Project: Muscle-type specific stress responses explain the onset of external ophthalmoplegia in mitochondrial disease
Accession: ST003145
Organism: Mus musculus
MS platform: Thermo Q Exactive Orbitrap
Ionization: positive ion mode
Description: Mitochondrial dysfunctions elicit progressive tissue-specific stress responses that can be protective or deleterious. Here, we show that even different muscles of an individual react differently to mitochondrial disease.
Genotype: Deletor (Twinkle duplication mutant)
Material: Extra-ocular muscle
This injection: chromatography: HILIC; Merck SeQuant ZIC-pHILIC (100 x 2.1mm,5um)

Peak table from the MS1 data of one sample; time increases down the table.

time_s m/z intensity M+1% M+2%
400 388.342 1.1e5 - -
401 121.072 1.9e6 - -
401 137.040 1.6e6 - -
401 137.053 9.2e5 - -
401 197.113 6.6e5 - -
401 191.103 4.1e5 - -
401 190.082 3.7e5 - -
401 116.107 3.7e5 - -
401 58.065 3.5e5 - -
401 237.097 3.4e5 - -
401 188.164 2.8e5 - -
401 171.076 2.2e5 - -
401 274.081 1.7e5 - -
401 232.111 1.6e5 - -
401 423.183 1.2e5 - -
402 62.037 4.5e5 - -
402 205.144 2.0e5 - -
402 327.141 1.9e5 - -
402 154.063 1.4e5 - -
402 381.071 1.3e5 - -
402 160.031 1.0e5 - -
402 74.071 9.6e4 - -
404 85.028 1.8e5 - -
404 180.102 1.2e5 - -
404 162.112 9.6e4 - -
405 197.078 3.9e5 - -
405 408.209 1.1e5 - -
405 141.113 9.9e4 - -
406 59.061 1.0e6 - -
406 205.120 1.9e5 - -
407 82.053 1.5e6 - -
407 244.111 1.0e5 - -
408 62.037 8.1e5 - -
408 61.038 7.1e5 - -
408 359.103 5.1e5 17 -
408 203.220 5.0e5 - -
408 61.027 2.3e5 - -
408 61.034 1.4e5 - -
409 353.145 1.2e5 - -
411 328.223 3.4e5 - -
412 144.108 1.2e5 - -
413 78.066 1.0e5 - -
414 82.053 1.4e6 - -
414 219.086 4.2e5 - -
414 136.022 3.9e5 - -
414 364.136 2.9e5 - -
414 197.059 2.2e5 - -
414 254.123 1.5e5 - -
415 166.053 1.4e5 - -
415 455.188 1.1e5 - -
416 62.037 1.1e6 - -
416 122.069 2.7e5 - -
416 259.079 1.5e5 - -
416 61.091 1.3e5 - -
416 321.202 9.6e4 - -
418 121.067 1.2e5 - -
419 78.066 9.1e4 - -
420 184.064 2.0e5 - -
421 132.095 1.4e5 - -
422 62.043 1.1e6 - -
422 204.150 1.3e5 - -
422 203.074 8.9e4 - -
423 58.065 6.3e5 - -
423 77.079 3.1e5 - -
423 205.120 2.9e5 - -
423 95.024 1.2e5 - -
425 228.098 3.9e5 - -
425 112.051 3.3e5 - -
425 186.185 1.6e5 - -
425 204.102 1.1e5 - -
426 61.041 9.7e5 - -
426 159.113 5.8e5 - -
426 85.028 5.8e5 - -
426 152.071 4.1e5 - -
426 61.043 3.8e5 - -
426 368.191 3.4e5 - -
426 300.202 1.4e5 - -
426 266.151 1.4e5 - -
426 309.227 1.3e5 - -
426 137.041 1.3e5 - -
427 61.042 4.4e5 - -
427 126.077 1.7e5 - -
427 118.083 1.4e5 - -
428 328.160 4.2e5 15 -
428 148.060 1.8e5 - -
428 204.144 1.6e5 - -
428 196.169 1.4e5 - -
429 58.065 9.7e5 - -
429 132.096 4.6e5 - -
429 308.182 4.5e5 - -
429 119.083 1.3e5 - -
430 268.104 7.3e5 - -
430 141.066 4.3e5 - -
430 218.212 3.0e5 - -
430 118.090 1.8e5 - -
430 129.102 1.7e5 - -
430 412.234 1.7e5 - -
430 61.053 1.6e5 - -
430 100.112 1.2e5 - -
430 115.070 1.2e5 - -
430 371.316 9.9e4 - -
430 186.113 9.2e4 - -
432 85.028 8.7e5 - -
432 59.073 4.5e5 - -
432 231.160 1.4e5 - -
432 216.123 1.0e5 - -
432 440.229 1.0e5 - -
432 193.133 9.8e4 - -
433 173.129 3.7e5 - -
433 276.155 2.8e5 - -
433 147.088 1.0e5 - -
434 82.053 1.4e6 - -
434 145.061 7.5e5 - -
434 370.233 6.0e5 - -
434 132.107 5.7e5 - -
434 132.098 4.3e5 - -
434 84.044 2.8e5 - -
434 281.142 1.5e5 - -
434 132.062 1.2e5 - -
434 170.117 9.8e4 - -
435 58.065 1.3e6 - -
435 189.087 1.1e6 - -
435 162.076 1.0e6 - -
435 102.055 6.2e5 - -
435 269.144 4.2e5 - -
435 75.100 3.6e5 - -
435 343.190 1.8e5 - -
435 331.002 1.4e5 - -
435 140.143 1.2e5 - -
435 166.144 1.1e5 - -
436 205.120 1.2e6 - -
436 262.128 6.5e5 - -
436 132.097 4.9e5 - -
436 210.170 1.8e5 - -
436 320.181 1.8e5 - -
436 204.041 1.7e5 - -
436 129.066 1.6e5 - -
436 101.060 1.2e5 - -
436 146.081 1.0e5 - -
436 279.159 9.6e4 - -
437 59.061 1.5e6 - -
437 59.073 6.6e5 - -
437 172.170 9.8e4 - -
439 116.107 8.1e5 - -
439 221.092 2.7e5 - -
439 218.139 2.5e5 - -
439 263.196 1.5e5 - -
439 120.091 1.5e5 - -
440 58.065 1.7e6 - -
440 130.050 5.6e5 - -
440 200.238 1.9e5 - -
441 280.139 1.3e6 - -
441 104.107 3.8e5 - -
441 112.051 2.0e5 - -
442 209.092 3.3e5 - -
442 154.107 2.1e5 - -
442 205.143 2.0e5 - -
443 59.073 9.8e5 - -
443 58.064 4.1e5 - -
443 204.183 2.6e5 - -
444 204.093 9.9e5 - -
444 251.185 3.0e5 - -
445 204.107 2.0e6 - -
445 73.065 2.0e5 - -
445 56.013 1.5e5 - -
447 84.064 2.8e5 - -
448 120.102 7.6e5 - -
448 60.081 5.7e5 - -
448 100.112 5.1e5 - -
449 204.203 1.2e6 - -
449 203.813 5.7e5 - -
449 165.076 3.4e5 - -
449 60.080 2.2e5 - -
450 203.816 4.4e5 - -
450 178.108 2.2e5 - -
450 338.160 2.2e5 - -
451 124.087 3.8e5 - -
451 136.097 3.3e5 - -
451 84.081 2.8e5 - -
451 146.980 2.6e5 - -
452 145.050 1.3e6 - -
452 102.091 8.1e5 - -
452 204.356 3.9e5 - -
452 319.115 2.8e5 - -
452 203.890 2.7e5 - -
452 85.026 2.4e5 - -
454 100.112 5.5e5 - -
454 204.433 5.1e5 - -
455 204.144 1.3e6 - -
455 60.081 4.6e5 - -
455 59.069 1.6e5 - -
456 128.070 7.6e5 - -
456 120.102 4.4e5 - -
456 149.117 3.2e5 - -
457 82.053 1.7e6 - -
457 204.104 1.2e6 - -
457 204.078 3.4e5 - -
458 204.095 1.1e6 - -
458 134.106 3.1e5 - -
459 204.152 1.0e6 - -
459 144.138 5.8e5 - -
462 137.039 6.7e5 - -
462 244.152 6.2e5 - -
462 151.097 5.8e5 - -
463 184.064 5.8e5 - -
463 87.100 4.6e5 - -
463 112.051 3.4e5 - -
463 187.037 2.9e5 - -
463 300.120 2.5e5 - -
463 133.099 2.1e5 - -
463 69.070 1.9e5 - -
464 321.202 9.5e5 24 -
464 398.167 3.9e5 - -
464 157.108 3.4e5 - -
464 343.190 2.9e5 - -
464 178.107 2.2e5 - -
465 132.107 5.2e5 - -
465 236.169 3.4e5 - -
466 119.083 1.6e6 - -
466 176.139 8.1e5 - -
466 173.129 2.9e5 - -
466 288.191 1.4e5 - -
468 59.684 4.2e5 - -
468 202.119 3.5e5 - -
468 203.049 2.1e5 - -
468 91.667 1.4e5 - -
469 271.093 1.2e6 - -
469 386.167 5.4e5 - -
469 119.035 5.1e5 - -
469 137.061 2.4e5 - -
469 158.118 1.9e5 - -
469 118.188 1.8e5 - -
469 67.029 1.7e5 - -
470 59.061 2.1e6 - -
470 137.040 1.3e6 - -
470 118.093 9.3e5 - -
470 118.121 7.5e5 - -
470 269.073 7.2e5 - -
470 137.088 3.5e5 - -
470 118.074 3.1e5 - -
470 118.222 2.1e5 - -
470 114.091 2.0e5 - -
471 270.085 1.1e6 - -
471 118.099 6.9e5 - -
471 314.146 4.6e5 - -
471 174.149 4.0e5 - -
471 480.175 3.7e5 - -
471 56.050 3.4e5 - -
471 137.063 2.9e5 - -
471 90.091 2.0e5 - -
471 137.029 2.0e5 - -
471 56.013 2.0e5 - -
471 216.196 1.6e5 - -
471 67.271 1.6e5 - -
471 55.029 1.4e5 - -
472 118.052 5.9e5 - -
472 251.185 3.1e5 - -
472 166.107 2.3e5 - -
472 201.123 2.2e5 - -
473 539.174 6.7e5 - -
473 165.076 5.3e5 - -
473 102.055 3.7e5 - -
473 61.011 3.1e5 - -
473 296.170 1.5e5 - -
475 144.138 1.4e6 9 -
475 193.143 4.1e5 - -
475 72.081 4.1e5 - -
475 56.050 3.8e5 - -
475 168.123 3.0e5 - -
475 151.058 2.7e5 - -
476 114.066 1.7e6 - -
476 218.139 1.0e6 - -
476 361.146 4.5e5 - -
476 373.154 2.8e5 - -
476 134.031 1.7e5 - -
477 112.087 3.5e5 - -
477 74.060 2.6e5 - -
477 151.056 2.5e5 - -
477 338.341 2.1e5 - -
478 137.041 6.7e5 - -
478 146.081 5.6e5 - -
478 138.054 4.0e5 - -
478 178.072 3.9e5 - -
478 61.011 3.4e5 - -
478 150.052 3.1e5 - -
478 144.066 1.6e5 - -
478 382.147 1.2e5 - -
478 111.055 9.6e4 - -
479 213.123 5.1e5 - -
479 148.043 3.2e5 - -
479 121.040 3.1e5 - -
479 248.161 3.1e5 - -
479 131.090 2.9e5 - -
479 327.141 2.7e5 - -
479 87.026 1.7e5 - -
479 106.049 1.5e5 - -
479 180.159 1.4e5 - -
480 332.164 8.3e5 - -
480 160.097 3.0e5 - -
480 140.047 2.5e5 - -
480 183.102 2.4e5 - -
480 119.016 1.9e5 - -
482 350.103 4.8e5 - -
482 469.133 3.5e5 - -
482 228.098 2.7e5 - -
482 84.064 1.9e5 - -
482 196.080 1.8e5 - -
482 101.060 1.6e5 - -
482 310.176 1.5e5 - -
482 202.217 1.1e5 - -
482 213.112 1.1e5 - -
483 164.084 1.6e5 - -
483 391.284 1.4e5 - -
483 102.066 1.2e5 - -
483 228.232 1.2e5 - -
484 268.104 1.6e6 14 -
484 372.151 1.6e6 - -
484 132.077 8.0e5 - -
484 291.070 7.7e5 13 -
484 192.159 7.5e5 - -
484 166.086 4.8e5 - -
484 150.113 4.4e5 - -
484 223.129 3.8e5 - -
484 575.124 2.9e5 - -
484 119.070 2.3e5 - -
484 212.118 2.1e5 - -
484 308.047 1.6e5 - -
484 333.075 1.4e5 - -
484 212.149 1.3e5 - -
484 123.057 1.2e5 - -
484 211.133 1.0e5 - -
484 161.092 1.0e5 - -
484 326.160 9.1e4 - -
484 83.049 8.9e4 - -
484 169.086 8.9e4 - -
485 327.008 4.8e5 - -
485 59.073 4.2e5 - -
485 146.118 3.4e5 - -
485 218.079 2.6e5 - -
485 198.185 2.3e5 - -
485 223.034 2.1e5 - -
485 214.180 1.1e5 - -
486 559.151 2.7e5 - -
486 304.115 2.4e5 - -
486 172.097 1.5e5 - -
486 401.097 1.1e5 - -
487 139.058 6.4e5 - -
487 329.005 5.1e5 - -
487 261.144 2.8e5 - -
487 133.072 2.1e5 - -
487 239.008 1.2e5 - -
489 85.028 2.6e5 - -
489 182.048 2.0e5 - -
489 59.061 1.1e5 - -
490 332.185 1.0e5 - -
490 267.159 9.6e4 - -
490 306.264 9.6e4 - -
491 430.157 1.4e6 - -
491 212.104 5.9e5 - -
491 405.142 3.1e5 - -
491 174.124 1.0e5 - -
492 138.043 4.2e5 - -
492 146.980 3.4e5 - -
492 240.142 2.6e5 - -
492 331.002 1.7e5 - -
492 257.124 1.4e5 - -
493 144.982 7.1e5 - -
493 199.064 1.7e5 - -
493 641.243 1.1e5 - -
494 307.044 1.3e6 - -
494 242.158 3.4e5 - -
494 118.082 3.1e5 - -
494 160.076 1.6e5 - -
494 130.065 1.4e5 - -
494 267.107 9.9e4 - -
494 189.068 9.7e4 - -
496 146.060 1.3e6 - -
496 175.071 5.8e5 - -
496 172.116 4.1e5 - -
496 132.081 3.8e5 - -
496 180.087 2.4e5 - -
496 212.084 2.4e5 - -
496 256.165 2.2e5 - -
496 203.139 1.5e5 - -
496 390.133 1.5e5 - -
496 158.081 1.4e5 - -
496 221.092 1.3e5 - -
496 239.149 1.3e5 - -
496 285.137 1.2e5 - -
496 87.044 1.2e5 - -
497 82.053 1.4e6 - -
497 144.081 1.1e6 9 -
497 170.060 7.4e5 13 -
497 159.092 6.8e5 - -
497 86.060 5.4e5 - -
497 112.087 4.0e5 - -
497 409.187 3.9e5 28 -
497 431.160 3.0e5 - -
497 194.048 2.6e5 - -
497 143.073 2.0e5 - -
